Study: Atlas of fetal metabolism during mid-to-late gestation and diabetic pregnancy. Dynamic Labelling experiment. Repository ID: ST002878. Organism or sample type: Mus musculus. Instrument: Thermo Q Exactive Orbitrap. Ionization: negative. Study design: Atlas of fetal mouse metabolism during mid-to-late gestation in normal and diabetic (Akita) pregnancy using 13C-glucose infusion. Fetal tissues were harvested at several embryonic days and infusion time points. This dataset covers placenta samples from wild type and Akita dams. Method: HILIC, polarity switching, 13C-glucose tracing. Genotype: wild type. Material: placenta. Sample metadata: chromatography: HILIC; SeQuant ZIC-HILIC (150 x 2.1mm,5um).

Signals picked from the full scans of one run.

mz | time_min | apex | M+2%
455.0836 | 5.49 | 6.1e4 | -
437.0729 | 5.49 | 5.9e4 | -
325.0406 | 5.49 | 5.5e4 | -
192.0324 | 5.49 | 4.4e4 | -
362.1130 | 5.49 | 4.1e4 | -
133.0143 | 5.49 | 4.1e4 | -
340.0685 | 5.49 | 4.0e4 | -
167.0526 | 5.49 | 3.0e4 | -
419.0627 | 5.49 | 2.9e4 | -
362.0508 | 5.49 | 2.4e4 | -
454.0868 | 5.49 | 2.3e4 | -
219.0975 | 5.49 | 2.2e4 | -
316.8788 | 5.49 | 1.9e4 | -
221.0808 | 5.49 | 1.3e4 | -
140.0339 | 5.49 | 1.2e4 | -
180.9881 | 5.49 | 1.2e4 | -
173.0555 | 5.55 | 2.2e5 | -
81.0445 | 5.55 | 1.2e5 | -
140.9850 | 5.55 | 7.2e4 | -
116.0659 | 5.55 | 7.1e4 | -
443.1231 | 5.55 | 6.6e4 | -
181.0355 | 5.55 | 6.0e4 | -
172.0228 | 5.55 | 5.4e4 | -
143.0449 | 5.55 | 5.4e4 | -
225.0984 | 5.55 | 5.0e4 | -
233.0769 | 5.55 | 4.8e4 | -
259.9200 | 5.55 | 3.1e4 | -
148.0615 | 5.55 | 3.0e4 | -
258.0557 | 5.55 | 2.8e4 | -
417.1791 | 5.55 | 2.7e4 | -
117.0664 | 5.55 | 2.7e4 | -
440.8712 | 5.55 | 2.0e4 | -
255.1092 | 5.55 | 1.8e4 | -
116.0783 | 5.55 | 1.7e4 | -
197.0809 | 5.55 | 1.5e4 | -
190.0710 | 5.55 | 1.3e4 | -
208.9336 | 5.60 | 1.5e5 | -
246.0564 | 5.60 | 1.2e5 | -
128.0703 | 5.60 | 9.3e4 | -
256.0586 | 5.60 | 9.0e4 | -
125.0343 | 5.60 | 7.7e4 | -
249.0067 | 5.60 | 7.5e4 | -
196.0639 | 5.60 | 6.5e4 | -
210.9306 | 5.60 | 5.9e4 | -
224.0120 | 5.60 | 5.6e4 | -
286.9113 | 5.60 | 5.2e4 | -
116.0746 | 5.60 | 5.2e4 | -
208.9847 | 5.60 | 4.5e4 | -
470.0075 | 5.60 | 4.3e4 | -
174.0291 | 5.60 | 4.1e4 | -
174.9765 | 5.60 | 3.4e4 | -
134.8933 | 5.60 | 3.3e4 | -
290.0286 | 5.60 | 2.9e4 | -
226.0111 | 5.60 | 2.8e4 | -
225.0542 | 5.60 | 2.6e4 | -
288.9084 | 5.60 | 2.3e4 | -
380.9045 | 5.60 | 1.8e4 | -
210.9815 | 5.60 | 1.7e4 | -
141.0737 | 5.60 | 1.6e4 | -
209.9332 | 5.60 | 1.6e4 | -
202.0713 | 5.60 | 1.5e4 | -
312.9075 | 5.60 | 1.5e4 | -
310.1289 | 5.60 | 1.5e4 | -
277.9306 | 5.60 | 1.2e4 | -
319.8982 | 5.60 | 1.2e4 | -
338.8943 | 5.60 | 1.1e4 | -
232.9237 | 5.66 | 1.6e5 | -
187.0965 | 5.66 | 1.3e5 | -
215.0462 | 5.66 | 1.2e5 | -
280.9023 | 5.66 | 7.8e4 | -
355.0969 | 5.66 | 6.6e4 | -
298.9128 | 5.66 | 6.4e4 | -
257.9240 | 5.66 | 5.3e4 | -
258.1816 | 5.66 | 4.7e4 | -
194.0672 | 5.66 | 4.6e4 | -
272.8826 | 5.66 | 4.4e4 | -
320.8946 | 5.66 | 4.3e4 | -
290.0875 | 5.66 | 4.3e4 | -
248.0532 | 5.66 | 4.2e4 | -
214.1075 | 5.66 | 4.0e4 | -
358.8795 | 5.66 | 3.6e4 | -
195.9048 | 5.66 | 3.4e4 | -
286.1879 | 5.66 | 3.0e4 | -
233.9233 | 5.66 | 2.6e4 | -
165.0756 | 5.66 | 2.4e4 | -
117.9273 | 5.66 | 2.1e4 | -
292.8910 | 5.66 | 2.0e4 | -
380.8614 | 5.66 | 1.7e4 | -
234.9206 | 5.66 | 1.6e4 | -
206.9488 | 5.66 | 1.5e4 | -
420.8539 | 5.66 | 1.5e4 | -
174.1123 | 5.66 | 1.4e4 | -
261.0669 | 5.66 | 1.2e4 | -
281.9019 | 5.66 | 1.2e4 | -
244.9050 | 5.66 | 1.2e4 | -
217.0709 | 5.66 | 1.0e4 | -
206.0458 | 5.71 | 1.4e5 | -
336.8976 | 5.71 | 7.6e4 | -
338.1085 | 5.71 | 5.5e4 | -
122.9662 | 5.71 | 4.9e4 | -
192.0865 | 5.71 | 4.8e4 | -
312.0106 | 5.71 | 4.3e4 | -
228.9309 | 5.71 | 3.8e4 | -
194.9388 | 5.71 | 3.4e4 | -
188.9382 | 5.71 | 3.2e4 | -
140.9768 | 5.71 | 2.7e4 | -
152.0010 | 5.71 | 2.5e4 | -
162.9592 | 5.71 | 2.5e4 | -
204.9122 | 5.71 | 2.4e4 | -
279.9059 | 5.71 | 2.4e4 | -
321.0105 | 5.71 | 2.4e4 | -
491.9893 | 5.71 | 2.4e4 | -
335.9012 | 5.71 | 2.2e4 | -
377.9820 | 5.71 | 2.1e4 | -
275.9346 | 5.71 | 1.9e4 | -
395.0893 | 5.71 | 1.9e4 | -
260.9174 | 5.71 | 1.7e4 | -
250.0358 | 5.71 | 1.7e4 | -
156.9538 | 5.71 | 1.6e4 | -
260.9282 | 5.71 | 1.3e4 | -
314.8856 | 5.71 | 1.3e4 | -
172.0134 | 5.77 | 4.4e4 | -
279.0981 | 5.77 | 2.7e4 | -
272.0181 | 5.77 | 2.7e4 | -
297.9165 | 5.77 | 1.7e4 | -
138.9401 | 5.77 | 1.2e4 | -
216.0981 | 5.82 | 1.8e5 | -
433.1928 | 5.82 | 1.4e5 | -
251.1006 | 5.82 | 1.3e5 | -
376.1174 | 5.82 | 1.0e5 | -
325.1431 | 5.82 | 7.1e4 | -
108.0281 | 5.82 | 5.4e4 | -
208.9920 | 5.82 | 5.0e4 | -
302.0541 | 5.82 | 4.9e4 | -
154.0470 | 5.82 | 3.3e4 | -
288.0207 | 5.82 | 2.4e4 | -
127.9976 | 5.82 | 1.4e4 | -
272.0883 | 5.82 | 1.1e4 | -
304.0657 | 5.87 | 1.6e5 | -
149.0442 | 5.87 | 1.5e5 | -
493.1710 | 5.87 | 6.9e4 | -
333.0114 | 5.87 | 5.4e4 | -
285.0937 | 5.87 | 3.7e4 | -
344.0575 | 5.87 | 3.5e4 | -
464.0341 | 5.87 | 3.0e4 | -
227.1027 | 5.87 | 2.7e4 | -
343.0624 | 5.87 | 2.5e4 | -
283.0807 | 5.87 | 2.4e4 | -
177.0393 | 5.87 | 2.2e4 | -
342.0407 | 5.87 | 2.0e4 | -
308.0803 | 5.87 | 2.0e4 | -
254.0332 | 5.92 | 2.4e5 | -
189.0029 | 5.92 | 7.0e4 | -
317.1111 | 5.92 | 5.0e4 | -
209.0897 | 5.92 | 3.6e4 | -
406.9012 | 5.92 | 3.5e4 | -
91.0298 | 5.92 | 2.6e4 | -
211.0828 | 5.92 | 2.5e4 | -
207.1381 | 5.92 | 1.3e4 | -
194.9048 | 5.98 | 2.2e5 | -
259.1293 | 5.98 | 1.7e5 | -
226.0382 | 5.98 | 1.6e5 | -
212.0225 | 5.98 | 1.5e5 | -
242.0402 | 5.98 | 1.3e5 | -
405.1033 | 5.98 | 1.2e5 | -
163.0388 | 5.98 | 1.1e5 | -
369.1090 | 5.98 | 1.1e5 | -
215.1028 | 5.98 | 8.3e4 | -
413.1353 | 5.98 | 6.2e4 | -
218.0215 | 5.98 | 5.9e4 | -
308.0122 | 5.98 | 5.4e4 | -
342.1331 | 5.98 | 5.0e4 | -
455.0964 | 5.98 | 3.5e4 | -
254.0147 | 5.98 | 3.0e4 | -
189.0393 | 5.98 | 2.8e4 | -
161.0078 | 5.98 | 2.0e4 | -
238.0244 | 5.98 | 2.0e4 | -
461.1588 | 5.98 | 1.8e4 | -
411.0886 | 5.98 | 1.5e4 | -
181.0612 | 5.98 | 1.5e4 | -
224.0820 | 5.98 | 1.4e4 | -
784.1483 | 6.03 | 2.1e5 | -
205.0819 | 6.03 | 1.6e5 | -
270.0648 | 6.03 | 1.5e5 | -
245.0424 | 6.03 | 1.4e5 | -
166.0168 | 6.03 | 1.3e5 | -
124.0060 | 6.03 | 8.5e4 | -
391.5704 | 6.03 | 5.4e4 | -
119.0489 | 6.03 | 4.9e4 | -
180.0577 | 6.03 | 3.4e4 | -
107.0489 | 6.03 | 2.6e4 | -
161.0555 | 6.03 | 2.5e4 | -
154.9584 | 6.03 | 1.7e4 | -
256.1184 | 6.03 | 1.5e4 | -
100.0027 | 6.03 | 1.1e4 | -
290.0674 | 6.08 | 1.5e5 | -
239.0027 | 6.08 | 1.2e5 | -
246.1087 | 6.08 | 5.5e4 | -
144.0653 | 6.08 | 4.5e4 | -
193.0707 | 6.08 | 3.6e4 | -
330.9994 | 6.08 | 3.2e4 | -
234.0611 | 6.08 | 1.8e4 | -
172.0604 | 6.08 | 1.2e4 | -
181.0470 | 6.13 | 2.1e5 | -
141.0656 | 6.13 | 2.0e5 | -
141.0156 | 6.13 | 1.8e5 | -
132.0289 | 6.13 | 1.1e5 | -
252.1081 | 6.13 | 1.1e5 | -
137.0570 | 6.13 | 5.6e4 | -
386.1424 | 6.13 | 4.7e4 | -
125.8989 | 6.13 | 2.6e4 | -
566.2887 | 6.13 | 2.5e4 | -
488.2633 | 6.13 | 2.3e4 | -
237.0906 | 6.13 | 1.9e4 | -
94.9761 | 6.13 | 1.8e4 | -
235.1330 | 6.13 | 1.5e4 | -
159.0762 | 6.19 | 1.7e5 | -
327.1586 | 6.19 | 1.6e5 | -
185.0056 | 6.19 | 8.4e4 | -
312.1115 | 6.19 | 7.3e4 | -
101.0193 | 6.19 | 6.9e4 | -
97.0257 | 6.19 | 5.7e4 | -
277.0857 | 6.19 | 5.4e4 | -
132.0652 | 6.19 | 4.4e4 | -
220.0817 | 6.19 | 4.2e4 | -
649.3686 | 6.19 | 3.4e4 | -
101.0184 | 6.19 | 3.2e4 | -
172.0966 | 6.19 | 2.9e4 | -
114.9349 | 6.19 | 2.5e4 | -
216.0870 | 6.19 | 2.2e4 | -
206.1023 | 6.24 | 2.0e5 | -
130.0496 | 6.24 | 1.6e5 | -
582.3591 | 6.24 | 1.5e5 | -
204.0867 | 6.24 | 1.4e5 | -
241.0934 | 6.24 | 1.3e5 | -
745.4430 | 6.24 | 1.3e5 | -
145.0605 | 6.24 | 1.2e5 | -
118.0496 | 6.24 | 1.2e5 | -
349.1605 | 6.24 | 1.2e5 | -
154.0609 | 6.24 | 1.2e5 | -
116.0340 | 6.24 | 1.1e5 | -
866.5159 | 6.24 | 1.0e5 | -
864.5376 | 6.24 | 9.6e4 | -
383.2023 | 6.24 | 8.8e4 | -
743.4637 | 6.24 | 7.9e4 | -
282.0328 | 6.24 | 7.5e4 | -
206.0296 | 6.24 | 7.5e4 | -
101.0264 | 6.24 | 7.0e4 | -
88.0026 | 6.24 | 4.7e4 | -
244.1182 | 6.24 | 4.7e4 | -
343.1134 | 6.24 | 4.3e4 | -
201.0869 | 6.24 | 4.0e4 | -
443.1230 | 6.24 | 3.9e4 | -
286.0392 | 6.24 | 3.7e4 | -
258.1338 | 6.24 | 3.2e4 | -
378.1030 | 6.24 | 2.9e4 | -
198.9908 | 6.24 | 2.7e4 | -
101.0275 | 6.24 | 2.6e4 | -
108.0204 | 6.24 | 1.9e4 | -
162.0396 | 6.24 | 1.8e4 | -
122.0710 | 6.24 | 1.7e4 | -
136.0390 | 6.24 | 1.6e4 | -
110.0710 | 6.24 | 1.6e4 | -
155.0813 | 6.24 | 1.5e4 | -
94.9824 | 6.24 | 1.4e4 | -
125.0231 | 6.24 | 1.4e4 | -
128.0703 | 6.28 | 2.3e5 | -
703.4328 | 6.28 | 1.5e5 | -
124.9866 | 6.28 | 1.3e5 | -
133.0129 | 6.28 | 1.2e5 | -
260.1497 | 6.28 | 1.2e5 | -
421.2545 | 6.28 | 1.0e5 | -
202.0823 | 6.28 | 8.7e4 | -
160.0602 | 6.28 | 8.4e4 | -
243.0614 | 6.28 | 6.5e4 | -
540.3486 | 6.28 | 6.3e4 | -
101.0270 | 6.28 | 5.6e4 | -
348.0859 | 6.28 | 5.5e4 | -
367.1040 | 6.28 | 5.4e4 | -
381.2231 | 6.28 | 5.4e4 | -
290.0876 | 6.28 | 5.2e4 | -
528.3124 | 6.28 | 4.9e4 | -
701.4543 | 6.28 | 4.9e4 | -
100.0391 | 6.28 | 4.2e4 | -
256.0853 | 6.28 | 3.8e4 | -
679.3868 | 6.28 | 2.9e4 | -
580.3801 | 6.28 | 2.7e4 | -
118.0398 | 6.28 | 2.6e4 | -
174.0758 | 6.28 | 2.5e4 | -
211.0384 | 6.28 | 2.3e4 | -
175.0603 | 6.28 | 2.0e4 | -
74.9894 | 6.28 | 1.3e4 | -
201.1234 | 6.33 | 8.4e4 | -
223.0578 | 6.33 | 3.9e4 | -
142.0860 | 6.33 | 3.3e4 | -
253.0922 | 6.33 | 3.1e4 | -
344.1317 | 6.33 | 2.6e4 | -
178.8142 | 6.33 | 2.5e4 | -
384.1633 | 6.33 | 2.2e4 | -
144.9741 | 6.33 | 1.8e4 | -
125.0595 | 6.33 | 1.4e4 | -
323.0781 | 6.38 | 1.3e5 | -
198.0705 | 6.38 | 1.3e5 | -
245.1134 | 6.38 | 1.2e5 | -
158.9817 | 6.38 | 1.2e5 | -
272.0536 | 6.38 | 4.9e4 | -
329.0985 | 6.38 | 2.5e4 | -
144.1097 | 6.38 | 2.0e4 | -
252.0654 | 6.38 | 1.8e4 | -
326.0884 | 6.38 | 1.6e4 | -
182.9874 | 6.38 | 1.4e4 | -
272.9433 | 6.43 | 1.4e5 | -
270.9453 | 6.43 | 1.1e5 | -
197.0209 | 6.43 | 7.5e4 | -
191.0549 | 6.43 | 5.4e4 | -
383.1132 | 6.43 | 5.4e4 | -
322.0820 | 6.43 | 3.5e4 | -
244.1658 | 6.43 | 2.6e4 | -
316.9800 | 6.48 | 2.4e5 | -
124.0138 | 6.48 | 2.3e5 | -
224.9787 | 6.48 | 2.1e5 | -
192.9874 | 6.48 | 2.0e5 | -
238.0063 | 6.48 | 2.0e5 | -
334.9907 | 6.48 | 1.2e5 | -
197.8068 | 6.48 | 1.2e5 | -
195.8098 | 6.48 | 8.2e4 | -
353.0885 | 6.48 | 7.7e4 | -
199.8039 | 6.48 | 5.6e4 | -
162.8378 | 6.48 | 5.2e4 | -
160.8406 | 6.48 | 5.1e4 | -
132.8989 | 6.48 | 2.5e4 | -
109.0282 | 6.48 | 1.7e4 | -
122.0323 | 6.48 | 1.7e4 | -
125.0959 | 6.48 | 1.5e4 | -
257.9240 | 6.53 | 2.2e5 | -
150.8853 | 6.53 | 2.1e5 | -
152.8823 | 6.53 | 2.0e5 | -
311.9113 | 6.53 | 1.9e5 | -
187.0908 | 6.53 | 1.7e5 | -
132.8665 | 6.53 | 1.6e5 | -
275.9346 | 6.53 | 1.5e5 | -
96.9208 | 6.53 | 1.5e5 | -
294.9926 | 6.53 | 1.4e5 | -
136.8903 | 6.53 | 1.4e5 | -
173.0807 | 6.53 | 1.3e5 | -
304.0149 | 6.53 | 1.3e5 | -
259.9200 | 6.53 | 1.3e5 | -
329.9218 | 6.53 | 1.2e5 | -
417.1787 | 6.53 | 1.0e5 | -
134.8638 | 6.53 | 9.7e4 | -
98.9655 | 6.53 | 9.4e4 | -
406.9011 | 6.53 | 9.4e4 | -
140.0088 | 6.53 | 9.3e4 | -
260.9174 | 6.53 | 9.3e4 | -
306.0121 | 6.53 | 8.8e4 | -
142.0496 | 6.53 | 7.4e4 | -
372.9697 | 6.53 | 7.4e4 | -
197.9568 | 6.53 | 7.3e4 | -
328.1677 | 6.53 | 7.2e4 | -
108.9006 | 6.53 | 5.7e4 | -
136.8619 | 6.53 | 5.0e4 | -
135.8934 | 6.53 | 4.9e4 | -
144.0288 | 6.53 | 4.7e4 | -
131.0449 | 6.53 | 4.7e4 | -
429.1247 | 6.53 | 3.8e4 | -
72.9918 | 6.53 | 3.0e4 | -
268.1049 | 6.53 | 2.9e4 | -
199.9530 | 6.53 | 2.8e4 | -
298.0229 | 6.53 | 2.0e4 | -
184.9368 | 6.53 | 1.7e4 | -
313.0397 | 6.59 | 2.3e5 | -
336.8975 | 6.59 | 1.7e5 | -
190.0346 | 6.59 | 1.6e5 | -
288.9084 | 6.59 | 1.4e5 | -
102.0183 | 6.59 | 1.4e5 | -
209.9332 | 6.59 | 1.4e5 | -
114.0183 | 6.59 | 1.2e5 | -
112.9866 | 6.59 | 1.2e5 | -
226.0380 | 6.59 | 9.6e4 | -
363.0217 | 6.59 | 8.3e4 | -
233.9232 | 6.59 | 7.7e4 | -
161.0078 | 6.59 | 7.1e4 | -
131.0335 | 6.59 | 7.0e4 | -
269.0135 | 6.59 | 6.6e4 | -
161.0555 | 6.59 | 6.6e4 | -
250.0496 | 6.59 | 6.4e4 | -
390.9806 | 6.59 | 6.3e4 | -
187.0964 | 6.59 | 5.6e4 | -
234.9207 | 6.59 | 5.5e4 | -
232.0930 | 6.59 | 5.5e4 | -
380.9047 | 6.59 | 5.2e4 | -
197.0921 | 6.59 | 5.1e4 | -
287.9108 | 6.59 | 4.9e4 | -
91.0298 | 6.59 | 4.1e4 | -
184.0807 | 6.59 | 3.7e4 | -
130.0132 | 6.59 | 3.6e4 | -
144.0051 | 6.59 | 3.4e4 | -
167.8340 | 6.59 | 2.8e4 | -
155.0700 | 6.59 | 2.1e4 | -
154.9584 | 6.59 | 1.9e4 | -
